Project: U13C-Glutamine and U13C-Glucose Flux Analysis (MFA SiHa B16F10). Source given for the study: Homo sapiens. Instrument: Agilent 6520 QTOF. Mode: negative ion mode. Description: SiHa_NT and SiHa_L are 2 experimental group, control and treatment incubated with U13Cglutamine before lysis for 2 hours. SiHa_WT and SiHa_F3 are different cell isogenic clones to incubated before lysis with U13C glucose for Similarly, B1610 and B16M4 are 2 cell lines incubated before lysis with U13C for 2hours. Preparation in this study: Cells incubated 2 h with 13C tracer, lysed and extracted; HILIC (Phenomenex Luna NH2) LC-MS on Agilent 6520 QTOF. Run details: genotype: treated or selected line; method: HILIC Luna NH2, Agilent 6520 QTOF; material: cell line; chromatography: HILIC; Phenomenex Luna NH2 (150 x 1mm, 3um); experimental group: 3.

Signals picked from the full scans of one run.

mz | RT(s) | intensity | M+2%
791.562 | 297 | 6.7e3 | -
351.154 | 298 | 6.4e3 | -
816.575 | 299 | 1.1e4 | -
376.143 | 299 | 4.7e3 | -
164.071 | 300 | 4.2e5 | 1
861.558 | 300 | 3.3e4 | -
344.134 | 300 | 1.0e4 | -
299.087 | 301 | 5.9e3 | -
147.044 | 302 | 2.5e4 | -
866.568 | 302 | 7.2e3 | -
817.578 | 302 | 5.7e3 | -
334.134 | 308 | 1.6e4 | -
389.164 | 308 | 1.2e4 | -
746.511 | 310 | 5.3e3 | -
203.082 | 311 | 1.1e5 | 1
129.055 | 311 | 6.6e4 | -
493.194 | 311 | 1.3e4 | -
484.222 | 312 | 1.4e4 | -
764.525 | 313 | 6.2e3 | -
130.084 | 314 | 4.2e4 | -
192.049 | 314 | 1.1e4 | -
148.043 | 315 | 7.4e4 | -
460.176 | 315 | 4.7e3 | -
887.577 | 316 | 1.8e4 | -
688.491 | 316 | 5.1e3 | -
714.507 | 317 | 1.3e4 | -
356.135 | 317 | 6.2e3 | -
498.288 | 317 | 4.9e3 | -
323.106 | 318 | 1.9e4 | -
307.112 | 320 | 1.4e5 | 7
715.510 | 320 | 6.0e3 | -
333.093 | 321 | 1.3e4 | -
229.134 | 321 | 1.1e4 | -
289.096 | 321 | 4.8e3 | -
615.230 | 323 | 1.3e4 | 21
387.165 | 324 | 1.2e4 | -
179.055 | 333 | 3.0e4 | -
328.110 | 333 | 5.4e3 | -
316.127 | 336 | 7.4e3 | -
239.076 | 340 | 7.1e3 | -
114.056 | 342 | 1.0e4 | -
370.107 | 343 | 2.1e4 | -
316.122 | 344 | 9.4e3 | -
61.989 | 351 | 7.4e3 | -
804.576 | 351 | 5.5e3 | 43
130.083 | 352 | 1.2e4 | -
343.089 | 353 | 7.9e3 | -
353.143 | 354 | 7.5e3 | -
863.564 | 359 | 1.2e4 | -
722.512 | 362 | 6.1e3 | -
115.043 | 373 | 4.8e3 | -
599.317 | 374 | 1.4e4 | -
748.527 | 374 | 9.3e3 | -
353.145 | 375 | 9.0e3 | -
602.327 | 377 | 8.5e3 | -
597.303 | 382 | 1.4e4 | -
221.053 | 383 | 5.2e3 | -
600.315 | 384 | 2.1e4 | -
316.118 | 387 | 1.2e4 | -
389.125 | 387 | 1.0e4 | -
889.580 | 389 | 7.6e3 | -
762.564 | 390 | 6.5e3 | -
242.079 | 392 | 8.3e3 | -
172.957 | 394 | 2.4e4 | -
171.006 | 395 | 4.8e3 | -
371.059 | 396 | 2.3e4 | 8
154.946 | 398 | 1.5e4 | -
165.056 | 400 | 6.2e3 | -
820.581 | 417 | 1.0e4 | 22
572.480 | 417 | 7.1e3 | -
437.169 | 417 | 6.3e3 | -
534.221 | 417 | 4.9e3 | 14
202.049 | 422 | 6.0e3 | -
383.120 | 424 | 6.7e3 | -
392.137 | 424 | 5.7e3 | -
536.503 | 424 | 4.7e3 | -
939.644 | 425 | 5.8e3 | -
242.175 | 427 | 9.9e3 | -
834.528 | 427 | 8.3e3 | -
285.099 | 427 | 7.3e3 | -
406.155 | 427 | 6.0e3 | -
193.059 | 428 | 4.8e3 | -
160.042 | 429 | 5.7e3 | -
163.038 | 431 | 7.2e3 | -
818.590 | 432 | 3.1e4 | -
596.524 | 433 | 6.4e3 | -
193.062 | 434 | 4.7e3 | -
192.065 | 435 | 2.3e4 | -
478.162 | 438 | 5.3e3 | -
327.061 | 440 | 7.2e3 | -
845.609 | 445 | 4.9e3 | -
732.481 | 448 | 5.0e3 | -
176.038 | 450 | 1.9e4 | -
883.584 | 457 | 7.4e3 | -
844.606 | 458 | 8.6e3 | -
180.065 | 460 | 2.6e5 | 2
836.542 | 469 | 4.9e3 | -
190.052 | 470 | 8.4e3 | -
742.537 | 472 | 1.6e4 | -
716.521 | 472 | 1.0e4 | -
146.026 | 472 | 7.9e3 | -
125.007 | 473 | 1.6e4 | -
787.531 | 475 | 8.3e3 | -
124.005 | 477 | 4.1e5 | -
249.020 | 477 | 2.5e4 | -
126.002 | 477 | 2.0e4 | -
749.078 | 477 | 8.0e3 | -
874.094 | 477 | 5.7e3 | -
499.049 | 479 | 2.5e4 | -
624.064 | 479 | 6.9e3 | -
117.054 | 480 | 7.3e3 | -
760.512 | 481 | 3.2e4 | -
178.048 | 481 | 2.0e4 | -
271.001 | 481 | 1.9e4 | -
521.031 | 481 | 7.4e3 | -
501.046 | 482 | 5.4e3 | -
286.975 | 482 | 5.0e3 | -
786.527 | 485 | 1.7e4 | -
743.540 | 485 | 7.8e3 | -
812.543 | 487 | 4.7e3 | -
265.045 | 489 | 5.6e3 | -
166.015 | 491 | 5.6e3 | -
221.107 | 505 | 5.3e3 | -
820.563 | 513 | 6.9e3 | -
794.547 | 521 | 6.0e3 | -
118.048 | 524 | 1.1e5 | -
774.528 | 526 | 5.5e3 | -
74.023 | 529 | 1.5e4 | -
700.526 | 534 | 1.7e4 | -
726.542 | 537 | 6.1e3 | -
325.028 | 538 | 6.9e3 | -
249.036 | 541 | 9.5e3 | -
247.038 | 543 | 2.3e4 | -
441.130 | 544 | 1.1e4 | 47
274.048 | 547 | 5.6e3 | -
218.083 | 548 | 4.7e3 | -
219.076 | 551 | 1.5e4 | -
145.059 | 551 | 9.5e3 | -
216.066 | 552 | 9.5e3 | -
174.085 | 554 | 7.7e3 | -
345.087 | 554 | 6.2e3 | -
131.080 | 554 | 5.1e3 | -
255.095 | 555 | 1.3e4 | -
221.050 | 556 | 1.3e4 | -
223.047 | 561 | 4.8e3 | -
788.544 | 564 | 6.0e4 | -
814.559 | 567 | 5.5e3 | -
790.570 | 571 | 1.0e4 | -
189.034 | 573 | 9.2e3 | -
261.054 | 576 | 7.3e3 | -
367.241 | 576 | 5.2e3 | -
791.573 | 577 | 5.4e3 | -
258.920 | 578 | 1.1e4 | -
332.062 | 580 | 7.2e3 | -
208.933 | 580 | 5.8e3 | -
221.111 | 584 | 1.6e4 | -
780.566 | 584 | 6.0e3 | -
330.918 | 587 | 5.5e3 | -
955.972 | 593 | 4.8e4 | 34
273.986 | 594 | 9.1e3 | -
300.039 | 594 | 5.9e3 | -
312.091 | 595 | 5.1e3 | -
205.062 | 596 | 6.1e4 | -
208.072 | 596 | 2.3e4 | -
239.069 | 596 | 2.1e4 | 7
204.066 | 596 | 1.8e4 | -
201.056 | 596 | 7.1e3 | -
270.974 | 596 | 5.2e3 | -
202.052 | 597 | 2.9e4 | -
152.000 | 597 | 6.6e3 | -
299.051 | 597 | 5.4e3 | -
302.054 | 597 | 4.7e3 | -
224.021 | 598 | 4.2e4 | 11
227.031 | 598 | 3.7e4 | -
181.050 | 598 | 2.8e4 | -
301.999 | 598 | 1.5e4 | 14
221.013 | 599 | 1.3e4 | -
305.009 | 599 | 1.2e4 | -
115.021 | 600 | 7.5e3 | -
154.061 | 601 | 1.0e5 | 1
118.034 | 601 | 1.4e4 | -
279.067 | 601 | 4.7e3 | -
322.077 | 602 | 2.6e4 | 7
282.078 | 602 | 7.8e3 | -
321.080 | 602 | 5.6e3 | -
319.130 | 602 | 5.3e3 | -
190.052 | 603 | 1.6e5 | -
193.061 | 603 | 1.3e5 | 2
189.052 | 603 | 4.9e4 | -
187.041 | 603 | 4.5e4 | -
192.063 | 603 | 4.1e4 | -
186.045 | 603 | 1.0e4 | -
160.061 | 604 | 1.1e4 | -
215.034 | 608 | 3.0e4 | -
212.021 | 608 | 9.7e3 | -
254.079 | 610 | 1.6e4 | 34
146.081 | 610 | 1.1e4 | -
218.103 | 611 | 2.4e5 | 1
438.164 | 612 | 6.2e3 | 15
437.209 | 613 | 5.7e3 | -
